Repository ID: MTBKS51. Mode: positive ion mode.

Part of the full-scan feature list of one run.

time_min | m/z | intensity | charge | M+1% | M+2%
0.70 | 146.164 | 2.4e2 | 1 | 9 | -
0.71 | 110.001 | 8.0e2 | - | - | -
0.71 | 223.986 | 4.9e2 | - | - | -
0.71 | 111.011 | 3.2e2 | - | - | -
0.71 | 112.007 | 2.9e2 | - | - | -
0.71 | 128.020 | 2.0e2 | - | - | -
0.71 | 225.986 | 1.7e2 | - | - | -
0.71 | 268.943 | 1.5e2 | - | - | -
0.72 | 200.971 | 3.7e2 | - | - | -
0.72 | 182.962 | 2.8e2 | - | - | -
0.72 | 198.939 | 2.6e2 | 1 | 19 | -
0.72 | 114.988 | 1.8e2 | - | - | -
0.72 | 640.863 | 1.8e2 | 1 | 61 | -
0.72 | 151.036 | 1.6e2 | - | - | -
0.72 | 638.863 | 1.4e2 | - | - | -
0.73 | 224.990 | 1.5e2 | - | - | -
0.74 | 131.128 | 2.8e2 | - | - | -
0.74 | 114.102 | 2.5e2 | - | - | -
0.77 | 542.714 | 1.1e3 | - | - | -
0.77 | 458.758 | 8.0e2 | - | - | -
0.77 | 544.715 | 6.3e2 | - | - | -
0.77 | 460.756 | 4.0e2 | - | - | -
0.77 | 374.800 | 1.5e2 | - | - | -
0.78 | 290.841 | 2.7e3 | - | - | -
0.78 | 206.880 | 1.7e3 | - | - | -
0.78 | 292.842 | 9.0e2 | - | - | -
0.79 | 716.587 | 8.6e2 | - | - | -
0.79 | 632.631 | 8.6e2 | - | - | -
0.79 | 722.551 | 6.4e2 | - | - | -
0.79 | 548.674 | 6.2e2 | - | - | -
0.79 | 806.508 | 6.1e2 | - | - | -
0.79 | 634.629 | 5.9e2 | - | - | -
0.79 | 208.884 | 5.5e2 | - | - | -
0.79 | 808.502 | 4.8e2 | - | - | -
0.79 | 890.464 | 3.9e2 | - | - | -
0.79 | 550.674 | 3.6e2 | - | - | -
0.79 | 892.461 | 3.4e2 | - | - | -
0.79 | 974.418 | 3.2e2 | 1 | 40 | -
0.79 | 466.714 | 3.2e2 | - | - | -
0.79 | 124.923 | 2.5e2 | - | - | -
0.79 | 894.466 | 1.6e2 | - | - | -
0.79 | 122.923 | 1.2e3 | - | - | -
0.79 | 638.595 | 6.9e2 | - | - | -
0.81 | 251.027 | 9.3e2 | - | - | -
0.81 | 208.971 | 8.4e2 | - | - | -
0.81 | 112.896 | 4.7e2 | - | - | -
0.82 | 175.115 | 8.6e2 | - | - | -
0.82 | 213.073 | 6.4e2 | - | - | -
0.83 | 185.030 | 1.5e3 | - | - | -
0.83 | 296.060 | 5.0e2 | - | - | -
0.83 | 348.773 | 1.9e2 | - | - | -
0.84 | 130.046 | 5.9e2 | - | - | -
0.84 | 147.074 | 5.2e2 | - | - | -
0.84 | 174.895 | 3.2e2 | - | - | -
0.84 | 258.106 | 3.0e2 | 1 | 10 | -
0.85 | 104.100 | 6.6e2 | - | - | -
0.86 | 148.060 | 3.1e2 | - | - | -
0.87 | 219.024 | 2.3e2 | - | - | -
0.89 | 455.106 | 2.1e2 | - | - | -
0.91 | 263.012 | 3.9e2 | - | - | -
0.91 | 516.993 | 3.0e2 | - | - | -
0.91 | 427.084 | 1.5e2 | - | - | -
0.92 | 381.064 | 2.0e3 | - | - | -
0.92 | 458.174 | 7.6e2 | - | - | -
0.92 | 116.382 | 3.6e2 | - | - | -
0.92 | 117.072 | 2.9e2 | - | - | -
0.92 | 531.054 | 2.8e2 | - | - | -
0.92 | 620.218 | 2.2e2 | - | - | -
0.92 | 723.162 | 1.9e2 | - | - | -
0.93 | 280.079 | 1.3e3 | 1 | 16 | 11
0.93 | 244.089 | 6.3e2 | - | - | -
0.93 | 136.042 | 6.2e2 | - | - | -
0.93 | 461.984 | 2.9e2 | - | - | -
0.93 | 325.106 | 2.2e2 | - | - | -
0.93 | 261.033 | 2.0e2 | - | - | -
0.93 | 804.095 | 1.8e2 | - | - | -
0.93 | 695.059 | 1.7e2 | - | - | -
0.93 | 378.043 | 1.6e2 | - | - | -
0.93 | 256.079 | 1.5e2 | - | - | -
0.93 | 279.045 | 1.4e2 | - | - | -
0.94 | 543.114 | 6.5e2 | 1 | 23 | 13
0.94 | 298.091 | 5.7e2 | - | - | -
0.94 | 318.036 | 5.0e2 | - | - | -
0.94 | 383.067 | 3.2e2 | - | - | -
0.94 | 118.032 | 2.9e2 | - | - | -
0.94 | 664.093 | 2.6e2 | 1 | 30 | -
0.94 | 774.060 | 2.2e2 | - | - | -
0.94 | 336.046 | 1.9e2 | - | - | -
0.94 | 721.101 | 1.5e2 | - | - | -
0.95 | 453.955 | 4.0e2 | 1 | 17 | 30
0.95 | 499.936 | 1.9e2 | - | - | -
0.96 | 453.950 | 4.2e2 | - | - | -
1.28 | 382.033 | 1.6e2 | - | - | -
1.29 | 182.029 | 3.3e2 | - | - | -
1.29 | 344.078 | 2.7e2 | 1 | 14 | -
1.29 | 477.946 | 1.4e2 | 1 | 23 | 34
1.30 | 118.085 | 2.0e2 | - | - | -
1.31 | 130.086 | 1.8e2 | - | - | -
1.39 | 141.959 | 1.5e2 | 1 | 12 | -
1.45 | 310.084 | 2.9e2 | - | - | -
1.45 | 179.047 | 2.9e2 | 1 | 9 | 7
1.46 | 308.073 | 1.9e3 | - | - | -
1.46 | 309.089 | 5.1e2 | - | - | -
1.83 | 332.125 | 7.2e2 | 1 | 21 | 4
1.87 | 613.139 | 8.1e2 | 1 | 27 | 16
1.87 | 307.576 | 3.3e2 | - | - | -
1.87 | 355.065 | 1.8e2 | - | - | -
1.88 | 307.070 | 9.0e2 | - | - | -
1.88 | 484.103 | 3.4e2 | 1 | 25 | 15
1.88 | 182.079 | 2.9e2 | 1 | 13 | -
1.88 | 308.078 | 2.8e2 | - | - | -
1.88 | 165.054 | 1.8e2 | - | - | -
1.97 | 132.099 | 3.6e2 | 1 | 9 | -
2.00 | 121.063 | 2.6e2 | - | - | -
2.03 | 147.047 | 2.2e2 | - | - | -
2.05 | 132.098 | 4.6e2 | 1 | 9 | -
2.17 | 180.087 | 2.1e2 | 1 | 12 | -
2.18 | 124.038 | 2.0e2 | - | - | -
2.29 | 538.109 | 4.7e2 | 1 | 25 | 16
2.38 | 227.073 | 1.5e2 | 1 | 16 | -
2.39 | 180.064 | 1.7e2 | - | - | -
2.40 | 226.066 | 6.6e2 | - | - | -
2.47 | 158.961 | 1.7e2 | - | - | -
2.55 | 240.044 | 6.9e2 | 1 | 17 | -
2.55 | 120.078 | 4.8e2 | - | - | -
2.56 | 166.081 | 6.7e2 | - | - | -
2.64 | 158.079 | 1.6e2 | - | - | -
2.70 | 220.116 | 1.4e2 | - | - | -
2.74 | 125.023 | 1.4e2 | 1 | 10 | -
2.82 | 238.090 | 6.3e2 | - | - | -
2.82 | 400.136 | 6.3e2 | 1 | 24 | -
2.82 | 188.108 | 3.4e2 | - | - | -
2.82 | 534.006 | 2.2e2 | - | - | -
2.82 | 453.045 | 1.6e2 | - | - | -
2.88 | 158.961 | 1.8e2 | - | - | -
2.89 | 192.138 | 4.9e2 | 1 | 14 | -
3.03 | 113.964 | 1.4e2 | - | - | -
3.22 | 188.067 | 4.6e2 | - | - | -
3.22 | 205.096 | 2.6e2 | - | - | -
3.31 | 548.021 | 3.9e2 | - | - | -
3.31 | 467.061 | 2.9e2 | 1 | 27 | -
3.31 | 1011.149 | 2.3e2 | - | - | -
3.32 | 907.240 | 5.6e3 | 1 | 38 | 30
3.32 | 987.190 | 1.7e3 | 1 | 43 | 39
3.32 | 1041.104 | 4.4e2 | 1 | 61 | 42
3.32 | 1040.100 | 3.7e2 | - | - | -
3.32 | 1480.287 | 1.9e2 | - | - | -
3.32 | 1533.202 | 1.7e2 | - | - | -
3.33 | 252.092 | 2.7e3 | - | - | -
3.33 | 862.188 | 1.6e3 | 1 | 41 | 28
3.33 | 415.157 | 1.4e3 | - | - | -
3.33 | 253.109 | 9.2e2 | - | - | -
3.33 | 416.153 | 9.1e2 | 1 | 18 | 8
3.33 | 381.129 | 8.5e2 | 1 | 25 | -
3.33 | 254.104 | 6.6e2 | 1 | 14 | 6
3.33 | 184.113 | 5.2e2 | - | - | -
3.33 | 494.104 | 5.1e2 | 1 | 17 | 22
3.33 | 203.129 | 2.8e2 | - | - | -
3.33 | 185.121 | 2.5e2 | - | - | -
3.33 | 745.194 | 2.1e2 | - | - | -
3.33 | 942.146 | 1.8e2 | - | - | -
3.33 | 138.127 | 1.6e2 | - | - | -
3.33 | 204.124 | 1.6e2 | - | - | -
3.34 | 202.115 | 1.1e3 | - | - | -
3.34 | 369.103 | 3.3e2 | - | - | -
3.34 | 130.064 | 2.2e2 | - | - | -
3.35 | 207.056 | 6.8e2 | 1 | 16 | -
3.42 | 207.062 | 1.6e2 | 1 | 16 | -
3.48 | 249.083 | 2.2e2 | 1 | 21 | -
3.73 | 741.197 | 1.3e3 | 1 | 38 | 10
3.73 | 595.150 | 3.1e2 | 1 | 32 | -
3.73 | 433.099 | 2.2e2 | - | - | -
3.81 | 398.173 | 4.0e2 | - | - | -
3.81 | 387.118 | 1.9e2 | - | - | -
3.82 | 225.069 | 1.2e3 | - | - | -
3.82 | 664.086 | 3.8e2 | - | - | -
3.82 | 208.069 | 3.7e2 | 1 | 21 | -
3.82 | 440.027 | 3.4e2 | - | - | -
3.82 | 635.133 | 3.2e2 | 1 | 37 | -
3.82 | 665.090 | 3.0e2 | - | - | -
3.82 | 386.111 | 2.8e2 | - | - | -
3.82 | 404.144 | 2.8e2 | 1 | 26 | -
3.82 | 795.202 | 2.7e2 | 1 | 34 | 32
3.82 | 441.034 | 2.6e2 | 1 | 27 | -
3.82 | 790.247 | 2.6e2 | 1 | 34 | -
3.82 | 827.136 | 2.5e2 | - | - | -
3.82 | 607.121 | 2.5e2 | 2 | 60 | -
3.82 | 224.065 | 2.1e2 | - | - | -
3.82 | 226.079 | 2.1e2 | - | - | -
3.82 | 411.077 | 1.9e2 | - | - | -
3.82 | 425.073 | 1.7e2 | - | - | -
3.82 | 826.126 | 1.6e2 | - | - | -
3.82 | 409.099 | 1.5e2 | 1 | 23 | -
3.86 | 399.109 | 8.3e2 | 1 | 21 | 9
3.86 | 237.065 | 5.9e2 | 1 | 17 | -
3.86 | 160.074 | 3.9e2 | 1 | 14 | -
3.86 | 532.980 | 1.6e2 | - | - | -
3.91 | 193.123 | 3.4e2 | 1 | 12 | -
3.96 | 441.034 | 1.5e2 | - | - | -
3.97 | 404.144 | 5.0e2 | 1 | 24 | -
3.97 | 225.072 | 3.9e2 | 1 | 16 | -
3.97 | 440.030 | 2.3e2 | - | - | -
4.01 | 207.136 | 2.9e2 | 1 | 20 | -
4.15 | 1343.301 | 3.0e2 | 1 | 73 | 30
4.20 | 484.170 | 1.5e2 | - | - | -
4.25 | 595.144 | 2.4e3 | 1 | 31 | 9
4.25 | 433.100 | 3.6e2 | - | - | -
4.33 | 236.178 | 6.0e2 | - | - | -
4.34 | 235.552 | 1.9e2 | - | - | -
4.44 | 237.066 | 4.5e2 | 1 | 12 | -
4.44 | 399.111 | 4.2e2 | - | - | -
4.45 | 160.075 | 3.6e2 | - | - | -
4.54 | 207.136 | 2.3e2 | - | - | -
4.59 | 579.150 | 2.4e3 | 1 | 32 | 8
4.59 | 433.099 | 1.1e3 | 1 | 29 | -
4.86 | 392.034 | 1.6e2 | - | - | -
4.87 | 1075.121 | 9.9e2 | 1 | 50 | 32
4.87 | 340.069 | 7.7e2 | - | - | -
4.87 | 735.058 | 6.4e2 | 1 | 44 | 30
4.87 | 1045.160 | 5.1e2 | 1 | 51 | 21
4.87 | 1415.190 | 5.0e2 | 1 | 66 | 39
4.87 | 698.167 | 4.2e2 | 1 | 40 | -
4.87 | 207.412 | 3.8e2 | - | - | -
4.87 | 1074.115 | 3.4e2 | - | - | -
4.87 | 323.069 | 3.4e2 | 1 | 24 | -
4.87 | 1416.183 | 3.3e2 | 1 | 60 | -
4.87 | 358.105 | 3.3e2 | - | - | -
4.87 | 175.037 | 2.8e2 | - | - | -
4.87 | 207.478 | 2.8e2 | - | - | -
4.87 | 703.123 | 2.4e2 | 1 | 39 | -
4.87 | 325.050 | 2.4e2 | 1 | 25 | -
4.87 | 1385.227 | 1.5e2 | 1 | 77 | 35
4.88 | 207.048 | 1.6e3 | - | - | -
4.88 | 647.100 | 1.5e3 | 1 | 35 | 11
4.88 | 208.070 | 6.2e2 | - | - | -
4.88 | 341.076 | 4.5e2 | 1 | 21 | -
4.88 | 225.073 | 3.2e2 | - | - | -
4.88 | 679.122 | 1.8e2 | - | - | -
4.88 | 517.117 | 1.6e2 | 1 | 31 | -
4.88 | 681.139 | 1.5e2 | - | - | -
4.88 | 633.087 | 1.5e2 | 1 | 27 | -
4.90 | 813.124 | 1.9e2 | 1 | 41 | 26
4.90 | 436.168 | 4.1e2 | 1 | 23 | -
4.90 | 239.088 | 2.7e2 | 1 | 16 | -
4.91 | 441.125 | 2.7e2 | 1 | 18 | -
4.96 | 207.054 | 1.3e3 | - | - | -
4.96 | 358.104 | 6.4e2 | 1 | 19 | 4
4.96 | 735.058 | 5.4e2 | - | - | -
4.96 | 340.070 | 3.7e2 | - | - | -
4.96 | 705.100 | 3.1e2 | 1 | 33 | -
4.96 | 734.051 | 3.1e2 | - | - | -
4.96 | 648.111 | 2.2e2 | - | - | -
4.96 | 436.013 | 1.8e2 | 1 | 25 | -
4.96 | 365.035 | 1.7e2 | - | - | -
4.96 | 379.032 | 1.6e2 | - | - | -
4.96 | 737.060 | 1.5e2 | 1 | 39 | -
4.96 | 394.997 | 2.4e2 | - | - | -
4.96 | 436.019 | 1.6e2 | 1 | 28 | -
4.97 | 435.011 | 3.3e2 | - | - | -
5.19 | 222.095 | 2.2e2 | - | - | -
5.40 | 592.158 | 1.5e2 | 1 | 47 | -
5.41 | 575.156 | 1.1e3 | 1 | 34 | 10
5.69 | 202.123 | 2.5e2 | - | - | -
5.72 | 369.109 | 3.3e2 | - | - | -
5.89 | 398.155 | 7.2e2 | 1 | 24 | 13
5.89 | 451.065 | 4.1e2 | 1 | 28 | 16
5.89 | 532.026 | 2.9e2 | 1 | 29 | 48
5.89 | 138.127 | 2.4e2 | - | - | -
5.89 | 875.254 | 2.0e2 | 1 | 51 | -
5.89 | 422.114 | 1.7e2 | 1 | 25 | -
5.89 | 218.102 | 1.6e2 | 1 | 13 | -
5.89 | 236.109 | 1.0e3 | 1 | 19 | 14
5.90 | 875.246 | 1.9e2 | - | - | -
5.94 | 202.124 | 1.6e2 | - | - | -
6.35 | 543.189 | 1.4e2 | 1 | 28 | -
7.69 | 158.960 | 2.8e2 | - | - | -
8.92 | 387.166 | 1.6e3 | 1 | 32 | -
8.92 | 404.196 | 3.5e2 | 1 | 31 | -
8.92 | 790.351 | 2.2e2 | 1 | 57 | 19
8.93 | 418.211 | 3.3e2 | - | - | -
8.93 | 474.235 | 1.7e2 | 1 | 28 | -
8.94 | 105.069 | 1.9e2 | - | - | -
14.11 | 614.464 | 1.5e2 | - | - | -
14.85 | 454.420 | 1.5e2 | - | - | -
14.86 | 282.273 | 4.1e2 | - | - | -
14.89 | 270.275 | 1.5e2 | - | - | -
14.92 | 466.420 | 1.6e2 | - | - | -
14.93 | 468.434 | 1.6e2 | - | - | -
14.99 | 466.421 | 1.6e2 | - | - | -
15.04 | 482.451 | 2.0e2 | 1 | 35 | -
15.09 | 504.436 | 1.5e2 | - | - | -
15.09 | 466.421 | 1.8e2 | - | - | -
15.11 | 621.250 | 1.6e2 | - | - | -
15.13 | 520.468 | 2.2e2 | - | - | -
15.15 | 139.988 | 3.1e2 | - | - | -
15.17 | 492.440 | 2.0e2 | - | - | -
15.19 | 111.521 | 2.0e2 | - | - | -
15.20 | 111.015 | 9.4e2 | - | - | -
15.20 | 480.441 | 2.1e2 | - | - | -
15.20 | 468.435 | 2.1e2 | - | - | -
15.20 | 528.407 | 1.4e2 | - | - | -
15.24 | 112.015 | 5.6e2 | - | - | -
15.24 | 140.996 | 1.5e2 | - | - | -
15.25 | 480.436 | 2.1e2 | - | - | -
15.27 | 506.455 | 2.4e2 | - | - | -
15.29 | 478.424 | 1.7e2 | - | - | -
15.29 | 572.460 | 1.5e2 | - | - | -
15.29 | 484.373 | 1.5e2 | - | - | -
15.30 | 506.454 | 2.4e2 | - | - | -
15.31 | 182.963 | 1.6e2 | - | - | -
15.31 | 243.882 | 1.5e2 | - | - | -
15.33 | 512.501 | 1.5e2 | - | - | -
15.33 | 452.399 | 1.4e2 | - | - | -
15.34 | 141.981 | 1.8e2 | - | - | -
15.35 | 100.508 | 2.9e2 | - | - | -
15.36 | 494.454 | 2.7e2 | 1 | 50 | -
15.36 | 440.364 | 1.6e2 | - | - | -
15.37 | 520.469 | 2.8e2 | - | - | -
15.37 | 480.437 | 2.2e2 | - | - | -
15.37 | 143.960 | 1.7e2 | - | - | -
15.37 | 570.457 | 1.7e2 | - | - | -
15.37 | 504.441 | 1.5e2 | - | - | -
15.39 | 184.984 | 2.8e2 | - | - | -
15.40 | 509.469 | 1.6e2 | - | - | -
15.42 | 482.448 | 2.9e2 | 1 | 38 | -
15.42 | 528.411 | 1.8e2 | - | - | -
15.43 | 558.487 | 1.4e2 | - | - | -
15.44 | 504.435 | 1.5e2 | - | - | -
15.44 | 484.472 | 1.4e2 | - | - | -
15.48 | 521.471 | 1.6e2 | - | - | -
15.48 | 518.454 | 1.8e2 | - | - | -
15.48 | 594.571 | 1.4e2 | - | - | -
15.49 | 454.393 | 1.7e2 | - | - | -
15.50 | 528.407 | 1.8e2 | - | - | -
15.50 | 468.440 | 1.7e2 | - | - | -
15.50 | 470.455 | 1.4e2 | - | - | -
15.51 | 508.469 | 3.0e2 | - | - | -
15.53 | 614.494 | 2.0e2 | - | - | -
15.55 | 572.472 | 2.1e2 | - | - | -
15.57 | 482.451 | 2.4e2 | - | - | -
15.60 | 534.482 | 2.9e2 | - | - | -
15.60 | 523.486 | 1.5e2 | - | - | -
15.62 | 594.576 | 1.4e2 | - | - | -
15.63 | 468.433 | 1.9e2 | - | - | -
15.63 | 572.494 | 1.6e2 | - | - | -
15.64 | 510.484 | 2.9e2 | - | - | -
15.65 | 614.496 | 2.1e2 | - | - | -
15.66 | 440.354 | 1.8e2 | - | - | -
15.66 | 338.335 | 1.4e2 | 1 | 28 | -
15.67 | 536.498 | 3.3e2 | - | - | -
15.67 | 549.500 | 1.6e2 | - | - | -
15.68 | 521.467 | 1.4e2 | - | - | -
15.70 | 535.483 | 1.6e2 | - | - | -
15.70 | 504.435 | 1.6e2 | - | - | -
15.70 | 622.602 | 1.5e2 | - | - | -
15.70 | 558.481 | 1.4e2 | - | - | -
15.71 | 440.346 | 1.7e2 | - | - | -
15.72 | 484.472 | 1.6e2 | - | - | -
15.73 | 524.498 | 3.2e2 | - | - | -
15.75 | 546.482 | 2.4e2 | 1 | 56 | -
15.75 | 512.498 | 2.0e2 | - | - | -
15.75 | 497.469 | 1.4e2 | - | - | -
15.76 | 523.482 | 1.8e2 | - | - | -
15.76 | 586.507 | 1.7e2 | - | - | -
15.76 | 620.588 | 1.5e2 | 1 | 54 | -
15.77 | 538.514 | 3.2e2 | - | - | -
15.77 | 579.540 | 1.5e2 | - | - | -
15.77 | 511.485 | 1.4e2 | - | - | -
15.78 | 526.514 | 2.2e2 | 1 | 42 | -
15.78 | 395.210 | 1.9e2 | 1 | 28 | 58
15.78 | 584.486 | 1.4e2 | - | - | -
15.79 | 454.386 | 1.8e2 | - | - | -
15.79 | 525.503 | 1.5e2 | - | - | -
15.80 | 614.494 | 2.3e2 | - | - | -
15.80 | 553.533 | 1.5e2 | - | - | -
15.81 | 562.512 | 3.0e2 | 1 | 55 | -
15.81 | 574.512 | 2.4e2 | 1 | 54 | -
15.81 | 560.498 | 2.2e2 | - | - | -
15.81 | 548.498 | 3.0e2 | - | - | -
15.81 | 510.483 | 2.9e2 | - | - | -
15.81 | 408.917 | 1.7e2 | - | - | -
15.82 | 522.484 | 3.2e2 | - | - | -
15.82 | 535.484 | 1.6e2 | - | - | -
15.82 | 544.465 | 1.6e2 | - | - | -
15.82 | 596.583 | 1.4e2 | - | - | -
15.83 | 525.496 | 1.6e2 | - | - | -
15.85 | 498.484 | 1.8e2 | - | - | -
15.86 | 537.500 | 1.8e2 | - | - | -
15.87 | 550.513 | 3.5e2 | - | - | -
15.87 | 531.401 | 3.0e2 | - | - | -
15.87 | 532.466 | 2.2e2 | - | - | -
15.87 | 586.502 | 1.9e2 | - | - | -
15.88 | 602.542 | 1.7e2 | - | - | -
15.88 | 558.478 | 1.4e2 | - | - | -
15.89 | 594.574 | 1.9e2 | - | - | -
15.89 | 565.529 | 1.8e2 | - | - | -
15.89 | 521.471 | 1.4e2 | - | - | -
15.90 | 531.396 | 2.7e2 | - | - | -
15.91 | 552.528 | 3.2e2 | - | - | -
15.91 | 551.514 | 1.8e2 | - | - | -
